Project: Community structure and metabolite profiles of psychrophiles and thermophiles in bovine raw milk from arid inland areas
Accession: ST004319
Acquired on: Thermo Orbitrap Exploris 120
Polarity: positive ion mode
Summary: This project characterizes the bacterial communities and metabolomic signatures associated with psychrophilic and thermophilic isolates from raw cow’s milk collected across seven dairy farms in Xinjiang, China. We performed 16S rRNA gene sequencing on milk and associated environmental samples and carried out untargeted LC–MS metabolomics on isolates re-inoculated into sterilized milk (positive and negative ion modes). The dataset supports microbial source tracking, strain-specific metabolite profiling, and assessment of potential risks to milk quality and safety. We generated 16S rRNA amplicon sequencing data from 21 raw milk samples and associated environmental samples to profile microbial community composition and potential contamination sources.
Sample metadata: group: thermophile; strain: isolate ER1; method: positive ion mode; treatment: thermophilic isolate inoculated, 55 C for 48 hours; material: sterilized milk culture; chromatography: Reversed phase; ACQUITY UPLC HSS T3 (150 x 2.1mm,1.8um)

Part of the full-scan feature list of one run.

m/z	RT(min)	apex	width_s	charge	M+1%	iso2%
101.0709	7.22	3.8e5	12	-	-	-
205.0858	7.22	3.3e5	2	-	-	-
199.1692	7.22	5.0e5	3	-	-	-
584.4733	7.22	4.9e5	8	-	-	-
195.0876	7.22	4.8e5	10	-	-	-
766.6259	7.22	3.3e5	7	-	-	-
132.1018	7.22	2.8e5	4	-	-	-
851.4128	7.23	5.4e5	2	-	-	-
222.0178	7.23	2.2e5	4	-	-	-
931.5570	7.24	3.8e5	4	-	-	-
869.5083	7.24	3.6e5	2	-	-	-
429.3728	7.25	3.6e5	9	-	-	-
895.7270	7.25	2.9e5	2	-	-	-
395.3676	7.25	4.5e5	11	-	-	-
326.3781	7.26	5.4e5	11	-	-	-
341.2662	7.26	3.6e5	5	-	-	-
452.3946	7.26	5.5e5	6	-	-	-
496.4207	7.26	5.2e5	10	-	-	-
540.4473	7.26	5.1e5	15	-	-	-
697.4769	7.26	4.4e5	4	-	-	-
457.3497	7.26	3.0e5	2	-	-	-
576.5059	7.26	2.9e5	2	-	-	-
864.2148	7.27	4.8e5	2	-	-	-
408.3685	7.27	3.9e5	5	-	-	-
447.1177	7.27	3.2e5	2	-	-	-
691.5090	7.27	2.8e5	5	-	-	-
571.4065	7.27	3.6e5	2	-	-	-
430.3790	7.27	2.3e5	2	-	-	-
181.1481	7.28	4.9e5	14	-	-	-
297.0823	7.28	4.4e5	3	-	-	-
382.4406	7.28	4.3e5	3	-	-	-
363.3105	7.28	3.5e5	2	-	-	-
852.6071	7.29	5.2e5	3	-	-	-
340.3577	7.29	3.9e5	3	-	-	-
577.5189	7.29	2.8e5	5	-	-	-
851.2118	7.29	5.3e5	4	-	-	-
163.9906	7.29	3.5e5	4	-	-	-
399.3075	7.29	2.9e5	2	-	-	-
201.1637	7.29	2.5e5	2	-	-	-
606.4264	7.30	5.1e5	3	-	-	-
758.5676	7.30	5.0e5	6	-	-	-
813.5650	7.30	4.7e5	14	-	-	-
848.9999	7.30	3.9e5	2	-	-	-
584.4728	7.30	3.5e5	2	-	-	-
522.5970	7.30	2.8e5	4	-	-	-
501.3757	7.30	2.7e5	2	-	-	-
319.2121	7.30	5.1e5	3	-	-	-
766.6253	7.31	3.3e5	3	-	-	-
889.7573	7.31	4.8e5	6	-	-	-
132.1019	7.31	2.9e5	2	-	-	-
429.3730	7.32	3.0e5	1	-	-	-
221.8899	7.32	2.6e5	3	-	-	-
173.0786	7.32	2.3e5	3	-	-	-
853.2019	7.32	5.4e5	3	-	-	-
594.1589	7.32	4.9e5	6	-	-	-
848.2083	7.32	4.8e5	3	-	-	-
228.2322	7.32	4.7e5	4	-	-	-
678.5286	7.33	4.5e5	4	-	-	-
568.4269	7.33	3.4e5	4	-	-	-
219.8797	7.33	2.2e5	2	-	-	-
474.3484	7.34	5.2e5	6	-	-	-
737.5446	7.34	4.1e5	2	-	-	-
856.5499	7.34	3.9e5	6	-	-	-
228.1960	7.34	3.6e5	4	-	-	-
666.4629	7.34	3.1e5	2	-	-	-
217.0696	7.34	2.8e5	2	-	-	-
444.3749	7.35	5.2e5	10	-	-	-
101.1739	7.35	4.6e5	33	-	-	-
576.5071	7.35	3.2e5	2	-	-	-
570.4581	7.35	3.1e5	3	-	-	-
369.2616	7.35	2.9e5	3	-	-	-
716.5236	7.35	2.7e5	2	-	-	-
174.1404	7.35	4.2e5	2	-	-	-
614.1812	7.35	3.1e5	2	-	-	-
408.3687	7.36	4.9e5	4	-	-	-
124.0840	7.36	4.1e5	6	-	-	-
904.5669	7.36	3.7e5	3	-	-	-
537.4144	7.36	3.6e5	1	-	-	-
452.3949	7.36	3.4e5	2	-	-	-
397.3829	7.36	3.0e5	4	-	-	-
682.4873	7.37	5.0e5	6	-	-	-
217.8970	7.37	2.6e5	7	-	-	-
221.8899	7.37	2.5e5	3	-	-	-
879.7447	7.38	4.5e5	9	-	-	-
222.0179	7.38	3.0e5	5	-	-	-
919.7353	7.38	5.1e5	7	-	-	-
697.4772	7.38	3.0e5	3	-	-	-
852.2090	7.39	3.9e5	3	-	-	-
100.5100	7.39	3.4e5	4	-	-	-
536.4105	7.40	4.6e5	8	-	-	-
124.0899	7.40	3.7e5	2	-	-	-
696.4648	7.40	3.5e5	3	-	-	-
272.1508	7.40	4.5e5	7	-	-	-
165.1135	7.40	4.4e5	10	-	-	-
513.5070	7.40	3.0e5	2	-	-	-
852.8069	7.41	4.3e5	3	-	-	-
501.3762	7.41	4.1e5	5	-	-	-
584.4387	7.41	4.1e5	8	-	-	-
353.3251	7.41	3.2e5	1	-	-	-
469.3138	7.41	2.5e5	2	-	-	-
545.4016	7.41	2.4e5	2	-	-	-
374.3035	7.41	4.2e5	3	-	-	-
458.3170	7.41	3.0e5	2	-	-	-
132.1019	7.42	2.3e5	2	-	-	-
340.3578	7.42	4.6e5	4	-	-	-
589.3932	7.42	4.0e5	9	-	-	-
424.4881	7.43	5.4e5	7	-	-	-
654.3321	7.43	5.0e5	3	-	-	-
848.2087	7.43	5.5e5	4	-	-	-
611.3751	7.43	4.9e5	2	-	-	-
659.2879	7.43	3.7e5	2	-	-	-
874.6394	7.44	4.3e5	2	-	-	-
227.1796	7.44	3.5e5	3	-	-	-
920.5885	7.44	4.4e5	5	-	-	-
531.2744	7.44	3.4e5	3	-	-	-
856.5468	7.45	3.0e5	2	-	-	-
576.5071	7.46	4.5e5	4	-	-	-
848.4089	7.46	3.6e5	3	-	-	-
889.7560	7.46	3.2e5	2	-	-	-
